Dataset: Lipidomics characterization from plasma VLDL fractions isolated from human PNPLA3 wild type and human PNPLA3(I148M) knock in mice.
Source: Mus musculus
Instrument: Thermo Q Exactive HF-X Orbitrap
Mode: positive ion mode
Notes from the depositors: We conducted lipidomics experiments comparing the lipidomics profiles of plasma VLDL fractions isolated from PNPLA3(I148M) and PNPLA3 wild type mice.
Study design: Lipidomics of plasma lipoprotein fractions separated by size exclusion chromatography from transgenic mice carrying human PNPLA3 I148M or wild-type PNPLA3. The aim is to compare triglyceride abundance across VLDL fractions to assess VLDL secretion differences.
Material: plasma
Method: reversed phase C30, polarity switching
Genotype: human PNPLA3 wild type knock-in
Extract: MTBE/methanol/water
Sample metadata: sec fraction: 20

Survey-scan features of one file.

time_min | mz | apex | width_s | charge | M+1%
3.46 | 275.2580 | 1.2e5 | 9 | - | -
3.48 | 297.2400 | 2.9e5 | 10 | - | -
3.48 | 588.4476 | 2.1e5 | 8 | 1 | 37
3.51 | 486.3461 | 2.8e5 | 9 | - | -
3.54 | 544.4212 | 4.4e5 | 8 | 1 | 37
3.55 | 209.1032 | 1.3e5 | 11 | - | -
3.58 | 415.4258 | 4.9e5 | 13 | 1 | 27
3.58 | 336.3257 | 2.2e5 | 21 | - | -
3.63 | 439.3414 | 1.3e5 | 9 | - | -
3.63 | 392.3136 | 1.3e5 | 19 | - | -
3.64 | 352.2846 | 1.5e5 | 9 | - | -
3.66 | 637.3057 | 2.7e5 | 13 | 1 | 39
3.67 | 285.2980 | 3.6e5 | 177 | - | -
3.69 | 412.3421 | 5.9e5 | 9 | 1 | 29
3.69 | 417.2976 | 2.1e5 | 8 | - | -
4.14 | 380.9469 | 1.3e5 | 277 | - | -
4.22 | 312.3623 | 5.4e5 | 10 | 1 | 20
4.22 | 407.2557 | 3.0e5 | 10 | 1 | 23
4.22 | 447.2484 | 2.8e5 | 11 | 1 | 21
4.22 | 425.2666 | 2.2e5 | 11 | 1 | 29
4.24 | 299.2581 | 2.6e5 | 12 | - | -
4.25 | 256.2634 | 1.5e5 | 11 | - | -
4.31 | 369.3839 | 4.1e5 | 10 | 1 | 27
4.31 | 371.1012 | 1.7e5 | 19 | - | -
4.34 | 554.1765 | 3.1e5 | 14 | 1 | 44
4.46 | 314.3417 | 2.9e5 | 8 | 1 | 25
4.51 | 524.3715 | 2.6e5 | 11 | 1 | 33
4.60 | 374.3630 | 2.0e5 | 11 | 1 | 28
4.61 | 385.3787 | 1.8e5 | 10 | - | -
4.63 | 672.5259 | 4.6e5 | 126 | 1 | 42
4.69 | 628.4998 | 6.2e5 | 203 | 1 | 40
4.70 | 650.4394 | 2.2e5 | 23 | - | -
4.75 | 270.3154 | 1.5e5 | 7 | - | -
4.97 | 497.4245 | 2.8e5 | 31 | - | -
5.02 | 325.2711 | 4.3e5 | 10 | 1 | 17
5.02 | 303.2893 | 1.3e5 | 8 | - | -
5.05 | 453.3981 | 2.2e5 | 20 | - | -
5.06 | 409.3715 | 1.5e5 | 20 | - | -
5.13 | 408.3684 | 6.1e5 | 28 | - | -
5.13 | 391.3416 | 1.9e5 | 12 | - | -
5.22 | 364.3420 | 3.3e5 | 20 | 1 | 25
5.22 | 347.3155 | 1.4e5 | 11 | - | -
5.27 | 383.4441 | 3.1e5 | 81 | - | -
5.34 | 533.2802 | 4.4e5 | 10 | 1 | 35
5.59 | 208.1696 | 1.6e5 | 17 | - | -
5.61 | 474.3905 | 4.2e5 | 12 | - | -
5.61 | 430.3642 | 3.8e5 | 12 | 1 | 27
5.61 | 270.2427 | 2.1e5 | 14 | - | -
5.62 | 209.1537 | 3.8e5 | 19 | - | -
5.64 | 269.2106 | 1.2e5 | 14 | - | -
5.77 | 256.0867 | 1.5e5 | 5 | - | -
5.82 | 598.4892 | 1.4e5 | 11 | - | -
5.89 | 554.4629 | 1.9e5 | 10 | 1 | 34
5.94 | 564.4473 | 1.5e5 | 7 | - | -
5.99 | 510.4368 | 2.2e5 | 10 | 1 | 37
6.04 | 520.4211 | 1.4e5 | 6 | - | -
6.10 | 628.1950 | 4.1e5 | 14 | 1 | 59
6.10 | 466.4107 | 2.3e5 | 10 | 1 | 31
6.11 | 317.3049 | 1.7e5 | 10 | - | -
6.13 | 334.3313 | 1.3e5 | 10 | - | -
6.20 | 431.3844 | 2.9e5 | 12 | 1 | 33
6.20 | 271.2266 | 2.4e5 | 17 | - | -
6.20 | 475.3938 | 1.3e5 | 12 | - | -
6.23 | 422.3840 | 2.0e5 | 10 | - | -
6.35 | 378.3578 | 1.4e5 | 14 | - | -
6.53 | 223.0699 | 3.6e5 | 5 | - | -
6.54 | 406.3291 | 4.8e5 | 109 | 1 | 34
6.54 | 384.3471 | 3.3e5 | 125 | 1 | 28
6.54 | 225.0654 | 1.4e5 | 6 | - | -
6.54 | 368.4251 | 1.4e5 | 48 | - | -
6.57 | 298.3104 | 1.8e5 | 9 | - | -
6.62 | 310.3103 | 2.0e5 | 10 | - | -
6.63 | 703.5405 | 2.7e5 | 76 | - | -
6.68 | 678.4706 | 1.3e5 | 15 | - | -
6.71 | 804.6048 | 1.3e5 | 59 | - | -
6.72 | 483.4088 | 4.3e5 | 243 | - | -
6.73 | 452.3581 | 1.5e5 | 76 | - | -
6.73 | 496.3855 | 1.2e5 | 74 | - | -
6.75 | 688.5210 | 3.8e5 | 264 | - | -
6.76 | 375.3468 | 1.8e5 | 7 | - | -
6.76 | 397.3288 | 1.3e5 | 6 | - | -
6.79 | 392.3734 | 2.1e5 | 10 | - | -
6.79 | 776.5735 | 1.7e5 | 257 | - | -
6.79 | 448.3378 | 1.3e5 | 41 | - | -
6.81 | 439.3825 | 3.8e5 | 172 | 1 | 26
6.81 | 450.3580 | 1.4e5 | 9 | - | -
6.82 | 803.5443 | 4.7e5 | 5 | 1 | 48
6.82 | 479.3482 | 4.5e5 | 8 | 1 | 30
6.82 | 429.2402 | 3.9e5 | 6 | 1 | 30
6.82 | 436.3419 | 3.5e5 | 9 | 1 | 43
6.82 | 279.1586 | 2.3e5 | 10 | - | -
6.82 | 529.3252 | 1.7e5 | 11 | - | -
6.82 | 328.2845 | 1.3e5 | 137 | - | -
6.82 | 209.0809 | 1.3e5 | 19 | - | -
6.84 | 435.3219 | 2.0e5 | 7 | - | -
6.85 | 339.3734 | 1.3e5 | 380 | - | -
6.87 | 354.3366 | 2.7e5 | 137 | - | -
6.87 | 717.6129 | 1.8e5 | 99 | - | -
6.87 | 689.5245 | 1.6e5 | 86 | - | -
6.87 | 385.2925 | 1.2e5 | 36 | - | -
